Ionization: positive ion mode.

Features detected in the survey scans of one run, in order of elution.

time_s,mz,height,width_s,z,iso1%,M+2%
925,532.487,7.7e1,14,-,-,-
925,243.890,6.0e1,6,-,-,-
925,507.484,3.5e1,5,-,-,-
926,525.533,6.4e1,8,-,-,-
926,482.482,6.1e1,5,-,-,-
926,535.513,6.0e1,7,-,-,-
926,607.601,6.0e1,7,-,-,-
926,666.673,5.7e1,4,-,-,-
926,581.575,5.3e1,5,-,-,-
926,583.591,3.7e1,3,-,-,-
926,599.509,2.2e1,5,-,-,-
926,513.513,3.2e1,4,-,-,-
927,223.995,7.3e1,12,-,-,-
927,525.515,5.7e1,4,-,-,-
927,486.510,2.6e1,6,-,-,-
927,137.974,1.7e1,4,-,-,-
927,629.606,3.4e1,4,-,-,-
927,493.466,2.6e1,5,-,-,-
928,520.494,8.8e1,14,-,-,-
928,563.543,7.2e1,5,-,-,-
928,658.639,6.0e1,3,-,-,-
928,660.658,8.6e1,3,-,-,-
928,649.658,5.8e1,9,-,-,-
928,468.465,4.7e1,5,-,-,-
928,675.669,4.6e1,4,-,-,-
928,547.511,4.0e1,6,-,-,-
929,588.559,1.0e2,5,1,54,-
929,508.496,9.3e1,5,-,-,-
929,553.557,7.8e1,17,-,-,-
930,634.635,1.0e2,5,-,-,-
930,574.538,9.6e1,5,-,-,-
930,569.577,5.7e1,5,-,-,-
930,714.668,3.4e1,5,-,-,-
930,469.477,2.1e1,5,-,-,-
930,682.605,1.7e1,4,-,-,-
930,593.592,7.6e1,6,-,-,-
930,643.597,4.1e1,5,-,-,-
931,560.535,9.9e1,5,1,56,-
931,609.625,6.3e1,4,-,-,-
931,115.967,4.5e1,17,-,-,-
931,646.637,9.4e1,16,-,-,-
931,630.613,8.2e1,10,-,-,-
931,678.698,6.9e1,5,-,-,-
931,572.532,6.3e1,7,-,-,-
931,690.696,5.6e1,6,1,51,-
931,497.497,3.2e1,6,-,-,-
931,449.378,1.5e1,6,-,-,-
932,676.682,8.3e1,8,-,-,-
932,664.679,8.1e1,12,-,-,-
932,644.614,7.0e1,4,-,-,-
932,642.616,5.3e1,4,-,-,-
932,521.487,5.0e1,4,-,-,-
932,226.956,3.4e1,3,-,-,-
932,117.964,2.2e1,3,-,-,-
932,157.000,1.6e1,4,-,-,-
932,141.986,1.0e2,6,-,-,-
932,183.975,1.6e1,6,-,-,-
933,660.645,7.7e1,5,1,62,-
933,605.601,6.6e1,5,-,-,-
933,443.354,1.6e1,4,-,-,-
933,624.642,9.2e1,4,-,-,-
933,546.507,8.5e1,3,-,-,-
933,506.478,6.8e1,4,-,-,-
933,586.546,6.6e1,13,-,-,-
933,665.690,3.7e1,3,-,-,-
933,557.485,1.8e1,5,-,-,-
934,610.622,8.3e1,4,-,-,-
934,628.589,7.7e1,4,-,-,-
934,537.536,6.0e1,5,-,-,-
934,617.596,5.8e1,10,-,-,-
934,712.695,3.0e1,4,-,-,-
934,101.012,2.8e1,10,-,-,-
934,602.573,1.0e2,8,-,-,-
934,508.491,8.7e1,6,-,-,-
934,505.267,6.7e1,18,-,-,-
935,601.541,3.8e1,3,-,-,-
935,758.718,2.3e1,6,-,-,-
935,110.025,2.1e1,10,-,-,-
935,508.501,8.9e1,6,-,-,-
935,595.612,8.3e1,11,-,-,-
935,581.589,7.9e1,4,-,-,-
935,113.017,6.6e1,8,-,-,-
935,558.523,5.4e1,3,-,-,-
935,694.700,5.1e1,14,-,-,-
935,651.660,5.0e1,8,-,-,-
935,714.694,4.3e1,6,-,-,-
936,600.560,7.9e1,12,-,-,-
936,144.988,7.9e1,21,-,-,-
936,542.573,5.5e1,5,-,-,-
936,680.706,5.3e1,6,-,-,-
936,699.670,2.8e1,4,-,-,-
936,458.479,1.7e1,7,-,-,-
936,563.551,7.5e1,4,-,-,-
936,621.618,7.3e1,10,-,-,-
936,603.563,5.7e1,6,-,-,-
936,573.525,4.0e1,4,-,-,-
937,642.611,7.4e1,3,-,-,-
937,101.965,1.3e1,4,-,-,-
937,579.572,1.0e2,4,-,-,-
937,674.661,7.2e1,2,-,-,-
937,637.646,6.0e1,11,-,-,-
937,518.483,4.9e1,9,-,-,-
937,146.983,4.4e1,5,-,-,-
937,468.454,4.4e1,6,-,-,-
938,652.686,6.8e1,5,-,-,-
938,498.513,6.6e1,4,-,-,-
938,101.507,3.2e1,4,-,-,-
938,471.352,2.4e1,8,-,-,-
938,567.570,8.2e1,8,-,-,-
938,494.485,7.4e1,5,-,-,-
938,539.555,7.3e1,7,-,-,-
938,614.576,6.8e1,9,-,-,-
938,688.691,6.5e1,5,-,-,-
939,565.555,8.4e1,4,-,-,-
939,482.476,7.0e1,14,-,-,-
939,635.631,6.8e1,5,-,-,-
939,112.520,6.7e1,6,-,-,-
939,533.497,3.3e1,3,-,-,-
939,729.704,2.2e1,3,-,-,-
939,399.319,1.9e1,7,-,-,-
940,563.535,6.6e1,4,-,-,-
940,638.654,8.8e1,5,-,-,-
940,676.683,7.6e1,3,-,-,-
940,586.554,7.2e1,7,-,-,-
940,384.352,6.7e1,5,-,-,-
940,480.467,4.8e1,10,-,-,-
940,713.697,2.2e1,2,-,-,-
941,508.497,9.6e1,7,-,-,-
941,626.647,6.5e1,5,-,-,-
941,631.596,5.6e1,4,-,-,-
941,716.709,4.4e1,6,-,-,-
941,718.723,3.7e1,4,-,-,-
941,114.021,1.9e1,6,-,-,-
941,365.116,1.4e1,6,-,-,-
941,607.612,8.4e1,5,-,-,-
941,546.498,7.6e1,5,-,-,-
941,532.497,7.4e1,12,-,-,-
941,498.503,6.4e1,4,-,-,-
941,541.574,6.2e1,6,-,-,-
941,523.517,6.1e1,8,-,-,-
941,629.587,4.7e1,5,-,-,-
942,623.625,8.0e1,7,-,-,-
942,589.557,7.0e1,5,-,-,-
942,142.997,2.8e1,4,-,-,-
942,724.687,2.3e1,4,-,-,-
942,100.954,1.7e1,7,-,-,-
942,702.704,6.8e1,5,-,-,-
942,656.601,6.6e1,5,-,-,-
942,654.635,5.9e1,4,-,-,-
942,570.573,5.5e1,3,-,-,-
942,490.448,2.8e1,4,-,-,-
942,641.590,2.7e1,6,-,-,-
943,496.494,9.0e1,9,-,-,-
943,607.603,8.9e1,8,-,-,-
943,629.602,4.2e1,3,-,-,-
943,500.527,3.9e1,7,-,-,-
943,728.705,3.2e1,5,-,-,-
943,717.715,2.2e1,5,-,-,-
943,458.489,2.0e1,5,-,-,-
943,575.539,6.0e1,5,-,-,-
943,649.662,5.7e1,6,-,-,-
944,577.574,7.9e1,6,-,-,-
944,658.622,7.6e1,4,-,-,-
944,182.969,6.2e1,11,-,-,-
944,615.573,5.0e1,4,-,-,-
944,673.628,4.9e1,6,-,-,-
944,103.961,2.4e1,2,-,-,-
944,565.564,1.0e2,15,-,-,-
944,733.734,2.1e1,4,-,-,-
945,647.633,6.2e1,3,-,-,-
945,521.487,3.9e1,3,-,-,-
945,563.544,8.4e1,8,-,-,-
945,520.496,7.9e1,4,-,-,-
945,605.598,7.5e1,6,-,-,-
945,649.650,6.2e1,6,-,-,-
945,101.508,2.0e1,14,-,-,-
946,642.621,7.2e1,7,-,-,-
946,505.264,6.4e1,7,-,-,-
946,645.629,4.9e1,3,-,-,-
946,652.674,9.3e1,9,1,44,-
946,546.509,8.1e1,6,-,-,-
946,500.506,3.1e1,5,-,-,-
946,145.953,2.5e1,5,-,-,-
947,591.584,9.8e1,7,-,-,-
947,454.429,2.6e1,4,-,-,-
947,102.088,1.6e1,5,-,-,-
947,674.679,7.6e1,4,-,-,-
947,672.662,7.1e1,6,-,-,-
947,692.713,6.5e1,10,-,-,-
947,518.466,4.9e1,3,-,-,-
947,223.999,4.9e1,4,-,-,-
947,684.647,4.7e1,4,-,-,-
947,710.694,4.5e1,4,-,-,-
948,572.539,7.5e1,6,-,-,-
948,186.991,4.5e1,4,-,-,-
948,533.488,3.3e1,7,-,-,-
948,355.283,2.7e1,6,-,-,-
948,430.920,2.1e1,4,-,-,-
948,114.018,1.3e1,3,-,-,-
948,547.507,4.5e1,8,-,-,-
948,730.738,4.4e1,3,-,-,-
948,715.691,2.4e1,4,-,-,-
949,551.555,9.3e1,10,-,-,-
949,494.473,6.8e1,7,-,-,-
949,625.636,5.6e1,4,-,-,-
949,658.636,8.4e1,9,-,-,-
949,692.695,7.2e1,4,-,-,-
949,555.588,6.8e1,5,-,-,-
949,699.675,3.2e1,5,-,-,-
949,471.354,1.7e1,3,-,-,-
950,642.609,9.0e1,3,-,-,-
950,591.568,8.1e1,4,-,-,-
950,141.986,6.4e1,4,-,-,-
950,732.740,4.9e1,5,-,-,-
950,513.533,3.5e1,4,-,-,-
950,619.604,8.4e1,10,-,-,-
950,633.619,7.4e1,7,-,-,-
950,584.562,6.5e1,4,-,-,-
950,583.613,5.6e1,9,-,-,-
950,714.688,4.2e1,4,-,-,-
950,509.501,3.9e1,7,-,-,-
950,165.995,2.7e1,4,-,-,-
950,456.468,2.7e1,8,-,-,-
951,553.558,9.8e1,5,-,-,-
951,581.594,9.3e1,6,-,-,-
951,520.489,7.5e1,5,-,-,-
951,605.585,7.3e1,3,-,-,-
951,686.669,7.2e1,7,-,-,-
951,541.559,6.4e1,7,-,-,-
951,659.627,5.4e1,7,-,-,-
951,112.520,4.7e1,10,-,-,-
951,722.618,1.3e1,7,-,-,-
951,663.677,6.5e1,4,-,-,-
951,140.999,6.2e1,7,-,-,-
952,506.479,6.6e1,11,-,-,-
952,670.642,5.3e1,4,-,-,-
952,691.695,4.6e1,6,-,-,-
952,186.989,4.2e1,4,-,-,-
952,146.987,3.7e1,5,-,-,-
952,495.486,3.5e1,5,-,-,-
952,306.896,1.8e1,3,-,-,-
952,567.576,9.2e1,12,-,-,-
952,577.552,8.1e1,6,-,-,-
952,508.497,8.1e1,5,-,-,-
952,735.686,2.5e1,5,-,-,-
953,677.695,5.7e1,5,-,-,-
953,529.439,2.8e1,6,-,-,-
953,621.618,8.7e1,6,-,-,-
953,600.559,7.6e1,7,-,-,-
953,518.481,5.0e1,6,-,-,-
953,754.724,2.5e1,5,-,-,-
954,570.583,8.1e1,3,-,-,-
954,520.498,8.1e1,6,-,-,-
954,663.662,7.2e1,5,-,-,-
954,572.524,6.6e1,4,-,-,-
954,611.645,5.8e1,5,-,-,-
954,561.543,5.5e1,4,-,-,-
954,685.649,4.2e1,6,-,-,-
954,487.370,3.0e1,6,-,-,-
954,754.709,2.3e1,5,-,-,-
954,110.022,1.3e1,5,-,-,-
954,542.569,5.5e1,7,-,-,-
955,510.512,1.0e2,27,-,-,-
955,651.665,5.9e1,7,-,-,-
955,657.620,4.4e1,3,-,-,-
955,774.797,1.4e1,4,-,-,-
955,652.666,1.0e2,9,-,-,-
955,512.518,9.6e1,6,-,-,-
955,628.599,8.6e1,3,-,-,-
955,498.503,8.4e1,10,-,-,-
955,707.721,3.3e1,6,-,-,-
955,454.459,1.6e1,7,-,-,-
956,139.992,9.5e1,5,-,-,-
956,184.995,9.5e1,10,-,-,-
956,508.504,9.3e1,6,-,-,-
956,556.561,7.6e1,4,-,-,-
956,589.561,7.1e1,7,-,-,-
956,647.643,6.7e1,9,-,-,-
956,605.573,6.2e1,4,-,-,-
956,393.324,1.6e1,3,-,-,-
956,581.585,9.8e1,2,-,-,-
956,553.553,8.5e1,12,-,-,-
956,633.632,7.8e1,6,-,-,-
956,573.502,5.1e1,7,-,-,-
956,158.975,4.5e1,3,-,-,-
956,504.465,3.4e1,8,-,-,-
957,642.608,8.1e1,4,-,-,-
957,623.633,8.0e1,5,-,-,-
957,712.709,4.1e1,4,-,-,-
957,607.594,9.3e1,4,-,-,-
957,674.661,9.2e1,8,-,-,-
957,694.727,6.4e1,5,-,-,-
957,760.755,3.5e1,7,-,-,-
957,142.996,2.8e1,9,-,-,-
957,440.434,1.8e1,5,-,-,-
958,657.637,3.9e1,2,-,-,-
958,740.733,3.2e1,3,-,-,-
958,560.526,9.7e1,8,-,-,-
958,688.679,7.9e1,5,-,-,-
958,681.696,6.3e1,4,-,-,-
958,669.663,4.4e1,4,-,-,-
958,521.505,3.8e1,4,-,-,-
959,553.563,9.7e1,5,-,-,-
959,621.629,8.4e1,3,-,-,-
959,663.673,5.8e1,5,-,-,-
959,661.651,5.6e1,4,-,-,-
959,535.516,5.5e1,5,-,-,-
959,136.024,2.3e1,10,-,-,-
959,454.450,2.0e1,8,-,-,-
959,143.967,8.0e1,8,-,-,-
959,549.528,7.8e1,11,-,-,-
959,586.551,6.6e1,6,-,-,-
959,684.675,5.7e1,6,-,-,-
959,693.704,3.8e1,4,-,-,-
960,658.639,9.9e1,7,-,-,-
960,532.495,7.4e1,5,-,-,-
960,509.489,3.8e1,3,-,-,-
960,112.519,3.2e1,10,-,-,-
960,595.608,9.1e1,12,-,-,-
960,690.692,7.9e1,7,-,-,-
960,539.547,7.0e1,9,-,-,-
960,700.693,5.7e1,5,-,-,-
960,547.508,3.8e1,4,-,-,-
961,607.612,9.7e1,6,-,-,-
961,508.495,8.4e1,17,-,-,-
961,696.665,3.7e1,4,-,-,-
961,113.019,3.6e1,5,-,-,-
961,145.960,2.7e1,10,-,-,-
961,243.892,2.1e1,6,-,-,-
961,634.920,1.7e1,7,-,-,-
961,102.099,1.3e1,4,-,-,-
961,644.613,9.3e1,12,-,-,-
961,575.541,6.1e1,5,-,-,-
961,698.655,4.9e1,4,-,-,-
961,397.296,4.7e1,5,-,-,-
961,758.747,3.7e1,3,-,-,-
961,265.971,3.5e1,4,-,-,-
961,223.994,2.9e1,5,-,-,-
961,393.310,2.1e1,7,-,-,-
962,666.691,9.7e1,11,-,-,-
962,565.552,8.2e1,6,-,-,-
962,670.633,6.8e1,4,-,-,-
962,422.316,1.8e1,4,-,-,-
962,544.487,4.8e1,4,-,-,-
962,140.999,4.6e1,5,-,-,-
962,111.521,4.6e1,5,-,-,-
963,672.653,8.5e1,8,-,-,-
963,617.586,7.1e1,5,-,-,-
963,522.509,9.8e1,10,-,-,-
963,591.578,8.8e1,7,-,-,-
963,600.548,7.9e1,13,-,-,-
963,633.618,7.6e1,5,-,-,-
963,734.776,4.1e1,5,-,-,-
964,569.589,7.2e1,4,-,-,-
964,631.612,6.3e1,9,-,-,-
964,714.698,4.9e1,5,-,-,-
964,355.288,2.1e1,6,-,-,-
965,512.520,1.0e2,3,-,-,-
965,226.962,9.1e1,13,-,-,-
965,642.595,8.3e1,3,-,-,-
965,656.619,7.4e1,4,-,-,-
965,520.495,6.8e1,3,-,-,-
965,490.451,3.2e1,4,-,-,-
965,647.630,8.6e1,7,-,-,-
965,752.748,2.2e1,3,-,-,-
966,658.628,9.1e1,3,-,-,-
966,649.641,8.4e1,9,-,-,-
966,586.545,7.7e1,4,-,-,-
966,581.591,9.2e1,3,-,-,-
966,555.574,6.8e1,9,-,-,-
966,583.607,6.7e1,4,-,-,-
966,158.970,6.2e1,11,-,-,-
966,537.526,6.0e1,11,-,-,-
966,684.677,4.5e1,3,-,-,-
967,623.634,8.6e1,9,-,-,-
967,518.486,4.1e1,3,-,-,-
967,577.557,8.8e1,3,-,-,-
967,558.514,5.7e1,3,-,-,-
967,143.971,5.1e1,4,-,-,-
967,744.741,3.7e1,8,-,-,-
967,102.087,1.7e1,4,-,-,-
968,534.515,9.1e1,7,-,-,-
968,628.585,7.8e1,3,-,-,-
968,492.471,4.4e1,5,-,-,-
968,186.984,3.1e1,7,-,-,-
968,927.253,1.1e1,4,-,-,-
968,591.568,9.0e1,5,-,-,-
968,633.627,7.6e1,4,-,-,-
968,535.510,5.6e1,7,-,-,-
968,530.480,3.8e1,8,-,-,-
968,468.456,3.6e1,4,-,-,-
968,182.970,2.6e1,3,-,-,-
968,653.541,1.9e1,5,-,-,-
968,429.311,1.9e1,4,-,-,-
969,691.692,6.6e1,4,-,-,-
969,601.546,6.4e1,4,-,-,-
969,470.474,3.4e1,12,-,-,-
969,497.504,2.4e1,5,-,-,-
969,573.508,4.5e1,5,-,-,-
970,406.342,9.7e1,4,-,-,-
